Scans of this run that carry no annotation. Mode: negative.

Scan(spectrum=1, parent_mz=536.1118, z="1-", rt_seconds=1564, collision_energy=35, moz=[470.3276, 518.1368, 502.2121, 452.2990, 341.2543, 484.2393, 373.1220, 407.2330, 383.1196, 254.0778, 323.1185, 435.1807, 461.1263, 426.2863], rel_int=[100, 82, 53, 34, 30, 28, 25, 24, 17, 14, 11, 9, 8, 7])

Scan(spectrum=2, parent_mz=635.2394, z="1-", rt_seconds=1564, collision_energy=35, moz=[295.2097, 589.2554, 537.1889, 591.2360, 575.5049, 417.9353, 459.1409, 507.2380, 283.1542, 519.0919, 444.8755], rel_int=[100, 31, 12, 4, 4, 4, 3, 3, 3, 2, 2])

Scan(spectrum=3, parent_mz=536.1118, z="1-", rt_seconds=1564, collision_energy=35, moz=[471.3394, 519.2669, 503.3161, 453.3246, 470.2682, 485.2055, 408.2229, 407.0548, 374.1776, 518.1973, 373.1319, 342.2676, 341.2612, 452.2217], rel_int=[100, 95, 58, 42, 30, 28, 28, 25, 25, 19, 17, 16, 15, 12])

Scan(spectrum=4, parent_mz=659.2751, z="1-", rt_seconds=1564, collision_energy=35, moz=[295.0931, 329.1628, 525.4279, 439.3080, 610.8828, 561.3463, 543.3495, 365.8636, 641.3099, 597.2999, 423.1767, 612.0820, 363.0316, 445.3290], rel_int=[100, 43, 28, 21, 19, 17, 17, 14, 14, 14, 12, 12, 9, 8])

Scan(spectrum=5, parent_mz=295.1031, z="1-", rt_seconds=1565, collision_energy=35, moz=[118.9233, 112.9108, 142.8772, 100.9758, 179.0027, 130.9590, 132.9422, 160.9646, 148.8245, 249.0737, 86.9525, 85.0451, 95.0192, 124.9589], rel_int=[100, 89, 60, 48, 31, 29, 28, 25, 16, 14, 11, 7, 4, 3])

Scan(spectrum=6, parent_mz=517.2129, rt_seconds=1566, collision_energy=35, moz=[499.1688, 482.2775, 455.2704, 298.3317, 500.3087, 457.1785, 473.5075, 402.3183, 475.3707, 396.1348, 388.2510, 497.7017, 471.3528, 481.5202], rel_int=[100, 69, 62, 59, 48, 44, 28, 22, 18, 17, 16, 15, 13, 11])

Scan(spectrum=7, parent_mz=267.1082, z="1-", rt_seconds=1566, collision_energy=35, moz=[225.1287, 250.2207, 200.8508, 239.9701, 179.2045, 212.9335, 151.0549, 181.0188, 226.8461, 173.0914, 185.1779, 240.9355, 149.0826, 159.1286], rel_int=[100, 56, 27, 21, 20, 14, 14, 14, 13, 12, 12, 11, 10, 9])

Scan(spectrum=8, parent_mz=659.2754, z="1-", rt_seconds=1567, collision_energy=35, moz=[295.1916, 329.0980, 641.2479, 511.1259, 439.1761, 423.3448, 363.1949, 623.3780, 508.4878, 513.5399, 554.9785, 615.1474, 348.9216, 561.2938], rel_int=[100, 46, 19, 18, 16, 12, 8, 8, 6, 5, 5, 4, 4, 4])

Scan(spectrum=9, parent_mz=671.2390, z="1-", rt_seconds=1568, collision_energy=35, moz=[295.2000, 653.3665, 329.2680, 556.4631, 450.2234, 275.0986, 490.9690, 523.2428, 568.5281, 451.0804, 539.3339, 538.2149, 334.3213, 419.4717], rel_int=[100, 23, 21, 15, 11, 11, 8, 7, 7, 7, 7, 6, 6, 6])

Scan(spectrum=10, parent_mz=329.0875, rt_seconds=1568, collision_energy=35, moz=[160.9610, 122.9940, 285.0131, 113.0274, 101.0263, 159.0216, 283.0521, 142.9474, 167.0605, 122.0303, 165.0432, 207.0936, 120.9326], rel_int=[100, 32, 23, 10, 10, 7, 6, 5, 4, 3, 3, 3, 2])

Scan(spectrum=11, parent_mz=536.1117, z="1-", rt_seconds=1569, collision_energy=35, moz=[519.1615, 471.2337, 520.2375, 470.2112, 503.2209, 453.3300, 452.2161, 472.3301, 341.1304, 504.1783, 502.2237, 408.2407, 374.1788, 409.2194], rel_int=[100, 78, 74, 70, 56, 39, 34, 33, 33, 33, 27, 27, 23, 22])

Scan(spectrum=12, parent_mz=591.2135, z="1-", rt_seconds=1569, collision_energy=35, moz=[548.3472, 463.1230, 574.0624, 508.1663, 375.9731, 296.2875, 471.3798, 257.2319, 396.2128, 573.1648, 530.2692, 286.3012, 308.0183, 430.0700], rel_int=[100, 55, 42, 15, 11, 8, 7, 6, 6, 6, 5, 5, 5, 5])

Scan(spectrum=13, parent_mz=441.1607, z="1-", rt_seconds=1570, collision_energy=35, moz=[395.2428, 423.3307], rel_int=[100, 2])

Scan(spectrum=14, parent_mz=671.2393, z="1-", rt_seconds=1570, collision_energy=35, moz=[295.1754, 653.1558, 329.1404, 375.3533, 451.3315, 585.2895, 450.0631, 654.2384, 566.2597, 335.0962, 464.3103, 581.2737, 625.0303, 337.0634], rel_int=[100, 44, 33, 19, 16, 11, 11, 10, 10, 8, 7, 7, 7, 7])

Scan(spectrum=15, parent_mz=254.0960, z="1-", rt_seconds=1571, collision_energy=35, moz=[236.0770, 208.0720, 210.0079, 168.2114, 163.8766, 191.9851, 178.1469, 174.2066, 179.0831, 128.1539, 138.9843, 138.0245, 149.8478, 171.0477], rel_int=[100, 45, 23, 16, 16, 11, 8, 7, 5, 5, 4, 4, 4, 4])

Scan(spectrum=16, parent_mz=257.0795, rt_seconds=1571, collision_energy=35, moz=[238.9754, 171.0717, 221.1324, 211.1505, 179.1363, 195.8842, 213.0842, 181.2276, 194.9106, 228.1948, 107.1111, 208.7647, 111.9995, 136.9996], rel_int=[100, 50, 45, 45, 43, 41, 35, 34, 33, 32, 31, 27, 25, 16])

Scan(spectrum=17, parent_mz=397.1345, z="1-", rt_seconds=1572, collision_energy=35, moz=[379.3109, 337.2116, 221.0721, 335.2097, 174.8971, 112.9508, 156.9557, 160.9453, 279.2224, 142.9017, 129.0860, 361.2289, 173.0483, 351.1275], rel_int=[100, 98, 72, 35, 32, 24, 24, 23, 11, 6, 5, 4, 3, 3])

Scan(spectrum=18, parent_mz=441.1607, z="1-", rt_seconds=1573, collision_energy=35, moz=[395.2983], rel_int=[100])

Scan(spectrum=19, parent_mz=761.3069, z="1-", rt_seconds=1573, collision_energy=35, moz=[397.2916, 717.1267, 427.1060, 694.5665, 451.1669, 695.5328, 730.3588, 590.3129, 712.9742, 584.9422, 412.2952, 363.3423, 743.4401, 362.3823], rel_int=[100, 17, 11, 7, 6, 5, 5, 5, 4, 4, 4, 4, 4, 4])

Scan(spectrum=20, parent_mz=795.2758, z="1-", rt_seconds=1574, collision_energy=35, moz=[397.1899, 751.5998, 516.5917, 515.4216, 354.2941], rel_int=[100, 4, 3, 3, 3])

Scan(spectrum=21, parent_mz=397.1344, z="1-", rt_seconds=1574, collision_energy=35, moz=[379.1723, 221.0688, 337.1322, 335.2266, 175.0368, 156.9968, 113.0175, 160.9400, 158.9446, 361.2811, 129.0241, 279.1677, 321.1323, 291.2103], rel_int=[100, 77, 52, 35, 33, 24, 20, 18, 9, 8, 8, 8, 5, 4])

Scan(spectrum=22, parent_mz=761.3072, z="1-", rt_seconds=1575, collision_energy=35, moz=[397.1917, 727.4299, 695.3151, 717.2935, 714.9911, 496.3129, 743.2513, 685.4716, 673.3223, 446.4568, 436.2080, 521.1489, 377.2147, 384.2816], rel_int=[100, 57, 48, 36, 30, 17, 16, 15, 15, 14, 13, 13, 12, 11])

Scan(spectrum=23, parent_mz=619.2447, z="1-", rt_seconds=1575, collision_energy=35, moz=[601.2690, 533.3073, 477.5284, 279.1889, 429.1956, 295.2875, 525.4723, 498.1890, 423.2584, 567.2927, 583.6122, 450.1356, 359.3054, 316.9505], rel_int=[100, 22, 19, 18, 17, 15, 15, 13, 13, 12, 11, 10, 9, 8])

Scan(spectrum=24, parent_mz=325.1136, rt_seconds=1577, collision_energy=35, moz=[279.1432, 117.0206, 307.1692, 278.2256, 281.1083, 223.1238, 124.0583, 207.0345, 305.1480], rel_int=[100, 22, 11, 9, 6, 5, 4, 4, 3])

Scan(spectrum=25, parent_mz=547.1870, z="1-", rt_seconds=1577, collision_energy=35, moz=[501.2781, 529.4406, 503.0920, 511.5391, 459.8165, 510.8470, 398.0278, 442.8323, 367.2790, 482.3494, 222.2188, 463.1791, 499.5394, 415.3530], rel_int=[100, 65, 53, 17, 13, 12, 12, 11, 11, 11, 10, 10, 9, 7])

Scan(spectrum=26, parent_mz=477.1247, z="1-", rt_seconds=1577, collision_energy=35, moz=[459.2528, 429.2119, 337.1272, 293.1474, 277.0265, 295.2493, 441.1192, 301.2168, 433.1396, 156.9862, 415.2953, 217.0124, 417.2300, 199.1027], rel_int=[100, 96, 35, 28, 28, 27, 20, 11, 10, 9, 8, 8, 6, 6])

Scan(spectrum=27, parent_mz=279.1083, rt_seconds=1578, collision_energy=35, moz=[118.9512, 113.0113, 88.9345, 100.9719, 143.0381, 130.9268, 261.1190, 178.8388, 148.8617, 116.9196, 124.9345, 115.0851, 86.8656, 235.0486], rel_int=[100, 87, 81, 63, 36, 33, 19, 19, 16, 14, 7, 6, 6, 5])

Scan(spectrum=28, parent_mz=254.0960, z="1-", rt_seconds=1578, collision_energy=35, moz=[207.9243, 236.1266, 210.0794, 178.0077, 134.1040, 146.0668, 135.9688, 179.0611, 167.0697, 100.0880, 165.0998, 144.0216, 126.8875, 222.1010], rel_int=[100, 66, 46, 10, 10, 9, 7, 6, 6, 5, 5, 5, 4, 4])

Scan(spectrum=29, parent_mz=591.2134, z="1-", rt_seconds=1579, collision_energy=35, moz=[295.1351, 457.2854, 397.2335, 379.3483, 515.1118, 573.2752, 407.4785, 531.3784, 572.3445, 545.1234, 547.5054, 317.2520, 503.6929, 560.7183], rel_int=[100, 7, 7, 5, 5, 4, 4, 4, 3, 3, 3, 3, 3, 3])

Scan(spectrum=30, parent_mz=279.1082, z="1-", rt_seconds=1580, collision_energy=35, moz=[118.9957, 112.9698, 100.9492, 142.9431, 130.9742, 178.9403, 261.1637, 160.8248, 116.9435, 124.8653, 99.0694, 148.9609, 86.9671, 234.8754], rel_int=[100, 79, 59, 40, 20, 18, 16, 14, 14, 10, 9, 8, 6, 5])

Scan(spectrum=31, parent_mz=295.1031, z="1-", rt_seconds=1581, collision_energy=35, moz=[118.9004, 112.8768, 88.8872, 101.0017, 114.0147, 143.9836, 143.0553, 119.9726, 102.0114, 131.0584, 178.9382, 179.9521, 164.0879, 133.0313], rel_int=[100, 84, 76, 71, 58, 48, 39, 36, 30, 27, 26, 23, 21, 20])

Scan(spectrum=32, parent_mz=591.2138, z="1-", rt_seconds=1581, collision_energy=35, moz=[295.1719, 573.1642, 507.0947, 491.0414, 377.2908, 501.0720, 547.4058, 528.4011, 429.1623, 379.3978, 527.5015, 423.2901, 375.1424, 427.2177], rel_int=[100, 8, 6, 6, 6, 5, 5, 5, 4, 4, 4, 3, 3, 3])

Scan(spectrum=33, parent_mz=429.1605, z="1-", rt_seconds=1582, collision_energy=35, moz=[383.2995, 411.2274, 369.0914], rel_int=[100, 3, 3])

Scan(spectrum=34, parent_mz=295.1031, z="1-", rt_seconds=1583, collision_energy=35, moz=[118.9050, 100.9481, 88.8757, 119.9660, 113.0185, 143.0568, 114.0095, 144.0931, 101.9713, 90.0245, 133.0666, 164.0807, 178.9078, 132.0053], rel_int=[100, 71, 57, 51, 48, 46, 45, 35, 24, 24, 19, 14, 13, 13])

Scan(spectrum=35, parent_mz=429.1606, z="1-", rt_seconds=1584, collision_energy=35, moz=[383.1992, 411.2465, 369.0836], rel_int=[100, 3, 2])

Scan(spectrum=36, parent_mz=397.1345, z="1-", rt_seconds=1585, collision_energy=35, moz=[379.2020, 380.3157, 338.2516, 221.0881, 175.0789, 337.1510, 222.0821, 336.1465, 335.2355, 351.9682, 113.0039, 279.3152, 161.1268, 295.2624], rel_int=[100, 83, 77, 72, 60, 52, 41, 28, 27, 19, 17, 12, 12, 11])

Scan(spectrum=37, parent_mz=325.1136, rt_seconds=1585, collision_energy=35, moz=[279.1169, 116.9656, 307.0021, 112.9610, 281.2070, 210.0507, 163.1284, 206.8745, 179.0477, 267.2068, 181.2056, 131.0564, 197.1488, 222.9757], rel_int=[100, 18, 17, 16, 14, 11, 8, 6, 5, 4, 3, 3, 3, 2])

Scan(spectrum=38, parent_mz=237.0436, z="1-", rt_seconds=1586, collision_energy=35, moz=[136.9595, 74.9659, 221.0731, 175.0437], rel_int=[100, 5, 3, 2])

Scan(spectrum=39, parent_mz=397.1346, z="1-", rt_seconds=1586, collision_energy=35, moz=[380.2414, 221.0484, 338.2065, 379.2898, 222.1541, 337.3401, 236.0976, 113.0857, 336.1857, 156.9936, 354.1540, 175.0516, 161.0278, 114.8568], rel_int=[100, 54, 49, 48, 48, 34, 21, 20, 20, 18, 17, 15, 12, 10])

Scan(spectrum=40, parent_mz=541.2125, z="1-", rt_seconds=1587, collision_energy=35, moz=[495.3578, 523.2282, 275.2386, 406.9855, 441.1420, 319.2718, 497.4309, 524.2318, 397.1833, 425.2941, 393.0529, 451.4218, 239.0071, 335.2299], rel_int=[100, 29, 19, 15, 11, 11, 9, 7, 5, 5, 3, 3, 3, 3])

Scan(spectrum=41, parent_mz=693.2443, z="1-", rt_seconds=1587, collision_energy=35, moz=[397.2627, 675.3022, 295.2675, 646.5123, 663.4364, 649.5453, 647.2751, 384.2736, 609.0654, 574.9329, 453.0912, 673.5290, 479.3404, 404.4631], rel_int=[100, 17, 11, 11, 8, 7, 5, 5, 4, 4, 4, 4, 3, 3])

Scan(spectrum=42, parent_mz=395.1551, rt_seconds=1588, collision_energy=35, moz=[349.0394, 148.9426, 377.2999, 347.2053, 293.2144, 190.9772, 295.1166, 233.1550, 250.8256, 351.1293, 131.0002, 279.0671, 187.1717, 160.8757], rel_int=[100, 67, 66, 61, 44, 39, 30, 27, 24, 23, 23, 18, 16, 15])

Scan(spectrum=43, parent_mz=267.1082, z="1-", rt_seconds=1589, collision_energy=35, moz=[221.0848, 150.9915, 160.8143, 182.9752, 211.0630, 207.1289, 195.1043], rel_int=[100, 54, 5, 5, 4, 4, 3])

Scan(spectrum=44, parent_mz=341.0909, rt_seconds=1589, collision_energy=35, moz=[295.0782, 253.1425, 248.9899, 160.9688, 323.2493, 179.1032, 118.9588, 113.0023, 142.9476, 219.1083, 130.8988, 208.1621, 207.1438, 209.1934], rel_int=[100, 80, 63, 34, 30, 28, 13, 10, 9, 9, 7, 6, 5, 4])

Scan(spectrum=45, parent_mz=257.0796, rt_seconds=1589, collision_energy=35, moz=[181.0503, 211.0965, 239.0535, 229.2073, 195.1322, 213.0367, 153.8049, 214.0719, 172.9008, 132.9054, 179.0923, 124.0124, 155.0090, 157.1834], rel_int=[100, 66, 62, 53, 52, 33, 11, 10, 9, 9, 9, 7, 5, 5])

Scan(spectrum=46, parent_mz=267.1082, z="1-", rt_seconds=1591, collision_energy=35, moz=[221.1308, 151.0146, 129.0022, 249.2289, 207.1473, 120.9481, 161.0720], rel_int=[100, 53, 5, 4, 4, 4, 3])

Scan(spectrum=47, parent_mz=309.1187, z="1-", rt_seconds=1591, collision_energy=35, moz=[265.1331, 267.1161, 266.0860, 236.9961, 238.1455, 293.3132], rel_int=[100, 31, 4, 3, 2, 2])

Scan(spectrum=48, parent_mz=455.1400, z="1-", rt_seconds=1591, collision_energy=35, moz=[341.1364, 411.1345, 409.1150, 355.1006, 437.2867, 367.2288, 397.0490, 395.2569, 289.9230, 204.7807, 423.0959, 338.7994, 365.1209, 419.1112], rel_int=[100, 82, 55, 38, 23, 21, 18, 16, 15, 14, 13, 11, 11, 11])

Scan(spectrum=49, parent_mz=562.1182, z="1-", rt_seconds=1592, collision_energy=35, moz=[451.2337, 519.2073, 336.2092, 225.0848, 450.2593, 323.0744, 433.1891, 432.2083, 390.1697, 408.2266, 378.1705, 206.9916], rel_int=[100, 94, 46, 29, 28, 27, 15, 9, 7, 6, 6, 2])

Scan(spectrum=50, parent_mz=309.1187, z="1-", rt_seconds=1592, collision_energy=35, moz=[237.1549, 264.1509, 266.1757, 238.1967, 147.1059, 292.1171, 265.1688, 267.0492, 180.0434, 178.9573, 118.8701, 147.9769, 250.1495, 112.9876], rel_int=[100, 71, 66, 49, 27, 18, 16, 14, 13, 12, 12, 11, 10, 10])

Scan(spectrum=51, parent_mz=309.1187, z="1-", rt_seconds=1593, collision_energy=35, moz=[265.1247, 267.1832, 237.1021, 238.1898, 239.1720], rel_int=[100, 27, 4, 3, 2])

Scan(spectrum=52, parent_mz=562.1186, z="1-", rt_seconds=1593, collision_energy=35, moz=[451.2579, 519.1684, 336.1759, 450.2789, 225.0764, 323.0818, 433.2109, 432.1603, 408.1542, 390.2355, 378.2850, 207.0284, 419.1554, 339.0652], rel_int=[100, 97, 52, 47, 40, 37, 17, 11, 6, 5, 5, 4, 3, 2])

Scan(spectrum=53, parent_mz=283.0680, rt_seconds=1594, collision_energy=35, moz=[150.9551], rel_int=[100])

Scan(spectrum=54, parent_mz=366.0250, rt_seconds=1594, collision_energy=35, moz=[322.0598, 321.2515, 276.0376, 320.0884], rel_int=[100, 9, 7, 3])

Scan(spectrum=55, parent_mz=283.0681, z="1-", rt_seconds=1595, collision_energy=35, moz=[150.9496], rel_int=[100])

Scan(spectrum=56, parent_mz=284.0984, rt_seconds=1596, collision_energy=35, moz=[266.1574, 152.0339, 150.9837, 267.1781, 198.2375, 240.1130, 224.1496], rel_int=[100, 77, 68, 6, 6, 4, 2])

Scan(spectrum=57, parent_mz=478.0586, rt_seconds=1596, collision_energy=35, moz=[460.2427, 394.2131, 412.2653, 459.4396, 350.1361, 382.1621, 366.1464, 426.1569, 429.2762, 251.1262, 442.0382, 433.2365, 338.2272, 368.1892], rel_int=[100, 70, 51, 42, 23, 15, 15, 12, 10, 10, 9, 8, 8, 7])

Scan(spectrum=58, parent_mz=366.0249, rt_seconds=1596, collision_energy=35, moz=[322.1885, 276.1282, 320.0190], rel_int=[100, 9, 4])

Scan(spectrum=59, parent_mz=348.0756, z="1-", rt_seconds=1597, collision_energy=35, moz=[167.9399, 123.9569, 178.9946, 301.1007, 302.2063, 143.0812, 160.9264, 118.9092, 113.0786, 304.2812, 330.1673, 332.2166, 148.8988, 130.9629], rel_int=[100, 40, 33, 28, 24, 13, 6, 5, 4, 4, 3, 3, 2, 2])

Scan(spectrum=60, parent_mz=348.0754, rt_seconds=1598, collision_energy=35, moz=[167.9331, 123.9125, 179.0044, 302.1243, 301.2188, 112.9277, 142.9694, 160.9814, 118.9431, 330.0033, 131.0287, 304.0287, 227.0250], rel_int=[100, 52, 32, 20, 18, 10, 9, 8, 6, 4, 4, 3, 2])

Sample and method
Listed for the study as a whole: Petroselinum crispum, blank sample
MS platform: LTQ-FT (Thermo Fisher Scientific)
Run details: tissue: shoot; treatment: cultivation shelf grown; cultivar: Paramount
Title: LC-MS analysis of parsley
Accession: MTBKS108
